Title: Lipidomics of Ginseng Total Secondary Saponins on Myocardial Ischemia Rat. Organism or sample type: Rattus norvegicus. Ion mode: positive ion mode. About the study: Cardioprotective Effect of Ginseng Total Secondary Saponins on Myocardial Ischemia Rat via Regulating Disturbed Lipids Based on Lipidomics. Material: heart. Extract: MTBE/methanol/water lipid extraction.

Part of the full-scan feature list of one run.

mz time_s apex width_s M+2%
679.511 198 3.7e4 6 9
701.493 198 2.7e4 6 -
696.537 198 1.3e4 5 -
792.595 204 1.3e4 5 -
814.577 205 2.6e4 8 20
927.661 209 1.6e4 4 -
409.351 218 1.2e4 4 -
485.283 221 1.7e4 4 -
513.393 254 3.1e4 5 -
437.165 280 1.2e4 6 -
435.167 283 2.6e4 12 -
570.930 299 1.8e4 9 38
449.385 320 2.4e4 4 -
471.367 320 2.2e4 4 -
590.237 332 2.7e4 6 -
819.395 356 3.3e4 6 99
579.229 356 2.9e4 6 -
581.226 356 2.4e4 6 53
823.389 356 1.9e4 6 -
829.424 356 1.5e4 6 -
589.258 356 1.3e4 4 -
543.261 359 5.6e4 18 39
783.426 360 1.8e4 13 50
405.257 366 9.8e3 5 -
594.160 383 4.1e4 6 -
620.295 413 1.2e4 22 -
603.269 414 2.2e4 24 -
542.324 414 2.1e4 6 -
625.251 414 1.0e4 20 -
468.309 416 1.1e4 5 -
500.277 419 5.3e4 6 -
814.577 419 2.6e4 33 -
701.493 419 2.2e4 34 -
522.259 419 1.3e4 5 -
614.329 420 4.2e4 6 -
619.285 420 1.8e4 6 -
597.303 421 1.3e4 7 -
662.329 421 1.0e4 6 -
638.329 423 1.8e5 6 6
643.285 423 5.3e4 6 -
